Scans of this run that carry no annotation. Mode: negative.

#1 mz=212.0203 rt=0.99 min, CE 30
```text
156.0115 Th / 0.20
148.1122 Th / 1.00
146.0965 Th / 0.44
141.0005 Th / 0.27
136.0427 Th / 0.23
92.0494 Th / 0.26
```

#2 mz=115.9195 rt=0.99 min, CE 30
```text
115.9194 Th / 0.88
99.9243 Th / 0.24
89.0133 Th / 1.00
```

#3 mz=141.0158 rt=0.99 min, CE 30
```text
141.0195 Th / 1.00
117.4122 Th / 0.20
```

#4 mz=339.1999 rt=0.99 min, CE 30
```text
339.2000 Th / 1.00
183.0120 Th / 0.03
174.9919 Th / 0.02
92.9265 Th / 0.01
```

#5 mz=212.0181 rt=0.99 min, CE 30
```text
156.0117 Th / 0.19
148.1122 Th / 1.00
146.0966 Th / 0.43
141.0005 Th / 0.29
136.0427 Th / 0.21
134.0272 Th / 0.06
92.0493 Th / 0.29
```

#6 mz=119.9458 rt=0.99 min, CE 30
```text
104.0918 Th / 1.00
```

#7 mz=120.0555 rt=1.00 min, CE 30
```text
120.0557 Th / 1.00
92.0254 Th / 0.06
```

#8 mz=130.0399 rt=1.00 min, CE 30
```text
130.0399 Th / 1.00
125.5889 Th / 0.12
97.5726 Th / 0.10
89.0134 Th / 0.21
81.9996 Th / 0.10
```

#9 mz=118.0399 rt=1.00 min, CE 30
```text
118.0400 Th / 1.00
100.9248 Th / 0.63
91.0289 Th / 0.49
```

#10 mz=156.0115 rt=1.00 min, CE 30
```text
156.0116 Th / 1.00
129.0449 Th / 0.02
92.0493 Th / 0.39
79.9802 Th / 0.02
78.9721 Th / 0.02
72.9900 Th / 0.01
```

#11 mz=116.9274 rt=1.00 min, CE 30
```text
116.9273 Th / 1.00
99.9246 Th / 0.23
90.0085 Th / 0.02
```

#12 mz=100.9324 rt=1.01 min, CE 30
```text
100.9323 Th / 1.00
79.1080 Th / 0.02
```

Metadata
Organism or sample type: Homo sapiens
Instrument: Thermo Q Exactive HF hybrid Orbitrap
Treatment: fatty acid supplementation
Method: reversed phase C18, negative mode
Genotype: wild type
Time: 12 days
Material: iPSC-derived cardiomyocytes
Mass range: lowmz
Study: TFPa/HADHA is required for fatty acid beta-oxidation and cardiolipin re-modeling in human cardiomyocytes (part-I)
